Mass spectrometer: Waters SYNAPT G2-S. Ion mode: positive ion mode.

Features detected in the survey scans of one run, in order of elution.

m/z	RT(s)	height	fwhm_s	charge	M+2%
408.819	1425	4.1e2	40	-	-
242.889	1425	3.7e2	72	-	-
302.854	1425	3.3e2	48	-	-
462.771	1425	2.9e2	72	-	-
319.850	1425	2.7e2	36	-	-
367.803	1425	2.6e2	40	-	-
262.857	1429	7.2e2	56	-	-
258.883	1429	7.1e2	36	-	-
301.850	1429	5.7e2	28	-	-
369.825	1429	4.8e2	35	-	-
251.902	1429	3.8e2	28	-	-
480.783	1429	3.0e2	40	-	-
197.904	1429	2.9e2	56	-	-
349.815	1429	2.5e2	59	-	-
395.798	1429	2.4e2	64	-	-
195.120	1429	2.4e2	40	-	-
387.811	1429	1.8e2	44	-	-
385.837	1432	7.6e2	117	-	-
185.891	1432	4.0e2	72	-	-
219.937	1432	4.0e2	28	-	-
269.916	1432	3.8e2	36	-	-
317.820	1432	3.7e2	40	-	-
477.771	1432	3.3e2	43	-	-
152.980	1432	3.3e2	168	-	-
252.901	1432	3.2e2	40	-	-
217.892	1432	3.1e2	40	-	-
281.859	1432	2.8e2	20	-	-
441.292	1432	1.9e2	56	-	-
331.844	1437	5.8e2	33	-	-
417.814	1437	3.9e2	25	-	-
375.817	1437	3.1e2	84	-	-
370.833	1437	3.0e2	36	-	-
278.835	1437	2.9e2	20	-	-
179.063	1437	2.7e2	64	-	-
371.803	1437	2.5e2	56	-	-
247.896	1440	3.8e2	33	-	-
235.877	1440	2.9e2	40	-	-
397.802	1440	2.8e2	33	-	-
484.758	1440	2.4e2	40	-	-
247.882	1440	2.3e2	25	-	-
348.880	1440	2.2e2	21	-	-
265.880	1440	1.8e2	28	-	-
280.868	1445	4.4e2	16	-	-
365.108	1445	4.4e2	25	-	-
340.850	1445	4.2e2	40	-	-
305.864	1445	3.9e2	28	-	-
192.930	1445	3.7e2	64	-	-
242.880	1445	3.3e2	64	-	-
280.907	1445	3.1e2	20	-	-
135.045	1445	2.8e2	44	-	-
114.973	1445	2.5e2	48	-	-
414.271	1448	4.8e2	61	-	-
347.856	1448	4.5e2	40	-	-
541.719	1448	2.7e2	43	-	-
410.801	1448	1.8e2	20	-	-
270.913	1453	5.5e2	31	-	-
264.863	1453	4.6e2	25	-	-
359.837	1453	3.3e2	28	-	-
137.965	1453	3.0e2	40	-	-
229.895	1453	2.2e2	44	-	-
334.822	1457	7.7e2	31	-	-
309.864	1457	6.6e2	36	-	-
437.818	1457	3.6e2	127	-	-
356.804	1457	2.4e2	33	-	-
355.806	1457	2.3e2	44	-	-
177.901	1457	2.0e2	56	-	-
259.884	1460	3.7e2	64	-	-
552.756	1460	3.4e2	28	-	-
402.819	1460	3.2e2	51	-	-
368.829	1460	2.7e2	25	-	-
387.840	1460	2.7e2	31	-	-
434.744	1460	2.1e2	40	-	-
239.878	1465	5.3e2	28	-	-
399.807	1465	5.2e2	28	-	-
325.839	1465	3.4e2	72	-	-
418.878	1465	3.4e2	52	-	-
419.778	1465	3.2e2	41	-	-
409.818	1465	2.8e2	72	-	-
315.853	1465	2.0e2	28	-	-
431.852	1468	2.1e2	21	-	-
173.931	1473	5.8e2	80	-	-
184.891	1473	4.3e2	28	-	-
280.864	1473	2.6e2	25	-	-
367.799	1476	2.5e2	33	-	-
296.840	1476	2.3e2	56	-	-
338.863	1476	2.0e2	44	-	-
